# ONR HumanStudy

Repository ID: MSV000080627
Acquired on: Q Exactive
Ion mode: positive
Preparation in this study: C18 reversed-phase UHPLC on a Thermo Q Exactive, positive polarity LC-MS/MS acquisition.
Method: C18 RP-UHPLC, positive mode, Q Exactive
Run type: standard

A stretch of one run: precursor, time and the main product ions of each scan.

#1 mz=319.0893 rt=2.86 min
MAJOR (40-100%): 295.071
MODERATE (10-40%): 296.073, 150.976, 290.101, 84.960, 256.899, 274.910, 212.908, 277.065, 267.885, 272.094
MINOR (0-10%): 210.980, 297.072, 273.099, 230.918, 194.940, 291.109, 228.911, 174.969, 102.971, 156.013

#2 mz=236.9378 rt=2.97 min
MAJOR (40-100%): 193.028, 202.033, 161.047, 213.923, 170.052
MODERATE (10-40%): 230.044, 156.011, 55.935, 201.923, 93.057, 183.912, 108.044, 212.037
MINOR (0-10%): 203.941, 194.030, 203.032, 231.933, 184.025, 56.966, 195.028, 236.942, 191.975, 92.050, 214.926, 109.960, 172.979, 219.937, 153.950, 171.961, 152.043

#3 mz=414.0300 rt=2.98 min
MAJOR (40-100%): 373.002, 327.050, 391.013, 375.000
MODERATE (10-40%): 309.039, 393.011, 329.049, 204.113, 374.005, 172.087, 311.038, 392.016
MINOR (0-10%): 328.053, 235.000, 252.019, 246.111, 310.043, 312.027, 236.998, 254.017, 245.102

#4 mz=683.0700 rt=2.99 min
MAJOR (40-100%): 373.002, 391.013, 327.050
MODERATE (10-40%): 375.000, 309.039, 393.011, 374.005, 329.049, 392.015, 204.113
MINOR (0-10%): 311.038, 328.053, 172.087, 252.019, 235.001, 414.029, 310.043, 245.103

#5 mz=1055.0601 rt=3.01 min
MAJOR (40-100%): 588.986, 311.080, 525.023, 156.013, 204.091
MODERATE (10-40%): 590.984, 156.077, 493.000, 590.001, 527.031, 494.014, 495.006, 108.045, 219.103, 339.950, 312.086, 245.105
MINOR (0-10%): 526.039, 510.003, 410.987, 496.013, 433.988, 218.026, 277.018, 325.040, 985.863, 827.948, 341.947, 106.066, 468.007, 309.044, 369.960, 245.076

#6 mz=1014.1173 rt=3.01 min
MAJOR (40-100%): 412.994, 333.064, 394.991
MODERATE (10-40%): 204.079, 415.002, 414.002
MINOR (0-10%): 219.102, 955.180, 158.128, 394.944

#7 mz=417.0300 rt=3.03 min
MAJOR (40-100%): 375.001, 329.049, 393.011
MODERATE (10-40%): 311.037, 376.003, 330.051, 394.014, 204.113, 172.087, 377.006, 395.011, 236.999, 312.041
MINOR (0-10%): 254.017, 327.055, 314.029

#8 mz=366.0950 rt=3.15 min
MAJOR (40-100%): 366.094
MODERATE (10-40%): 343.887
MINOR (0-10%): 90.977, 315.888, 325.875, 285.878, 164.815, 100.947, 69.977

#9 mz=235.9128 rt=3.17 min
MAJOR (40-100%): 213.922, 189.881
MODERATE (10-40%): 212.897, 183.912, 55.935, 201.923, 109.959, 185.997, 203.939, 171.959, 213.011, 231.932, 153.948
MINOR (0-10%): 214.896, 172.977, 219.937, 214.007, 212.967, 211.943, 191.882, 193.933, 214.927, 185.930, 190.990, 179.109, 169.935, 57.071, 90.977

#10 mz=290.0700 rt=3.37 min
MAJOR (40-100%): 267.059, 269.057
MODERATE (10-40%): 250.975, 226.926, 244.907, 192.914, 265.047, 248.903, 84.960, 202.895
MINOR (0-10%): 121.967, 227.941, 266.912, 268.934, 206.984, 125.998, 166.972, 268.064, 174.901, 59.015, 95.967

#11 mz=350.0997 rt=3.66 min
MAJOR (40-100%): 350.099, 334.104
MINOR (0-10%): 175.019, 126.158, 115.141

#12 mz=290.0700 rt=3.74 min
MAJOR (40-100%): 267.059, 269.056
MODERATE (10-40%): 265.046, 84.960, 244.909, 250.975, 202.896, 226.925
MINOR (0-10%): 268.930, 266.913, 192.914, 248.904, 163.019, 206.983, 91.055, 266.939, 125.998, 222.003, 268.063, 245.951, 133.971, 193.012, 145.927, 186.936, 279.757, 245.812

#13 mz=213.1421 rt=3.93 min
MAJOR (40-100%): 213.142, 148.970, 150.965, 149.961, 149.941, 148.979, 127.969, 88.076, 130.958
MODERATE (10-40%): 167.974, 162.993, 132.955, 121.958, 145.043, 164.985, 190.988, 172.979, 131.931, 90.948, 172.991, 129.049, 123.956, 171.962, 189.972, 195.135, 191.974, 191.027, 150.016, 166.981
MINOR (0-10%): 197.113, 85.959, 128.965, 72.938, 168.977, 132.904, 173.983

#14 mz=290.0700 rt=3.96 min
MAJOR (40-100%): 267.059
MODERATE (10-40%): 269.056, 250.976, 268.065, 125.999, 265.046, 226.925, 227.940
MINOR (0-10%): 166.972, 163.020, 268.933, 84.960, 248.903, 133.971, 206.984, 57.071, 238.917, 139.924, 83.081, 266.912, 107.880

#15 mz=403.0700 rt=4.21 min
MAJOR (40-100%): 380.055, 382.053
MODERATE (10-40%): 381.058, 268.096, 390.050, 298.106
MINOR (0-10%): 362.043, 392.049, 403.073, 286.111, 379.988

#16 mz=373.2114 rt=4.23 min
MAJOR (40-100%): 74.097, 268.096
MODERATE (10-40%): 286.107
MINOR (0-10%): 269.104, 300.126, 75.101, 287.112

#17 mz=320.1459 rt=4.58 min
MAJOR (40-100%): 320.146
MODERATE (10-40%): 292.115
MINOR (0-10%): 84.960, 293.118, 310.124, 212.905, 274.909, 256.899, 230.917, 292.084, 266.139

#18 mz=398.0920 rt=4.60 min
MAJOR (40-100%): 398.091, 316.085
MODERATE (10-40%): 334.095, 317.088, 370.059
MINOR (0-10%): 85.076, 298.074, 328.085, 268.096, 346.095, 360.074, 276.089, 335.105, 379.321, 388.077, 380.323, 313.136, 286.111, 316.050, 371.070, 299.082

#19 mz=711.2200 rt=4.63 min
MAJOR (40-100%): 398.091
MODERATE (10-40%): 416.101, 399.094, 316.085
MINOR (0-10%): 417.105, 370.060, 334.096

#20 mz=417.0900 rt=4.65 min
MAJOR (40-100%): 394.071
MODERATE (10-40%): 396.069, 395.074, 268.096, 366.039, 404.066
MINOR (0-10%): 368.038, 376.064, 286.107, 406.065, 417.086, 367.044, 394.023, 269.099, 394.000, 405.069

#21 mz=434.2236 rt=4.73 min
MAJOR (40-100%): 388.191
MODERATE (10-40%): 196.990, 389.193, 187.980, 215.004, 211.009, 411.213
MINOR (0-10%): 132.960, 201.995, 51.941, 216.009, 225.024, 197.996, 390.200, 69.070, 281.088, 182.978, 277.327, 322.130, 281.162, 149.979

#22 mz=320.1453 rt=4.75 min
MAJOR (40-100%): 84.960, 274.909, 320.147, 256.899, 212.906
MODERATE (10-40%): 230.919, 228.912, 292.118, 226.957, 210.900
MINOR (0-10%): 208.946, 293.902, 255.899, 252.874, 71.086, 102.971, 263.819, 113.080, 80.970, 143.890, 69.045, 136.148, 68.092

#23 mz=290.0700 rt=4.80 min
MAJOR (40-100%): 267.059
MODERATE (10-40%): 269.056, 265.046, 166.972, 163.019, 125.998
MINOR (0-10%): 267.892, 227.941, 121.967, 245.951, 244.877, 244.907, 151.124, 139.924, 268.063, 268.894, 134.072, 249.186, 249.880, 95.086, 96.877, 267.929, 131.976, 60.908

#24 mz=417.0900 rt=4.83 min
MAJOR (40-100%): 394.071, 396.069
MODERATE (10-40%): 395.082, 366.045, 375.860
MINOR (0-10%): 268.099, 347.863, 404.071, 268.303, 210.871, 95.086, 196.211, 196.922, 171.903

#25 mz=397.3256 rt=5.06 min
MAJOR (40-100%): 379.313
MODERATE (10-40%): 380.316, 397.325
MINOR (0-10%): 89.058, 133.084, 296.293, 381.314, 85.099, 71.084, 184.073, 239.148

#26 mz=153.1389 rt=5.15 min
MAJOR (40-100%): 153.139, 89.002
MODERATE (10-40%): 98.007, 88.004, 101.011, 97.010, 112.018, 100.014
MINOR (0-10%): 117.959, 113.964, 111.020, 109.959, 90.001, 115.964, 135.970, 71.940, 112.967, 133.975, 99.006, 140.976, 131.974, 68.943, 109.019, 79.997, 110.016, 72.937, 138.980, 113.017, 130.978, 78.999, 107.012

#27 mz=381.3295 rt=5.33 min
MAJOR (40-100%): 381.329
MODERATE (10-40%): 145.043, 129.048
MINOR (0-10%): 363.318, 365.297, 131.029, 347.289, 364.321, 147.022, 146.045, 113.018, 366.309, 69.046, 89.061, 133.088, 81.070, 57.070, 71.086

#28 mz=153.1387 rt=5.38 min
MAJOR (40-100%): 153.139
MODERATE (10-40%): 89.002, 88.004, 98.007, 101.011, 112.018, 100.014, 97.010
MINOR (0-10%): 117.959, 90.001, 111.020, 115.964, 135.970, 140.976, 68.943, 99.006, 133.975, 79.997, 113.016, 138.980, 110.016, 109.020, 113.964, 119.957, 118.968, 102.011, 107.013, 78.999

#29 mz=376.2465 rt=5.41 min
MAJOR (40-100%): 336.120
MODERATE (10-40%): 376.246, 337.123
MINOR (0-10%): 330.246, 135.118

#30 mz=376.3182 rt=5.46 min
MAJOR (40-100%): 336.120, 376.319
MODERATE (10-40%): 337.124
MINOR (0-10%): 135.118, 89.060, 336.082, 71.086, 57.071, 85.065
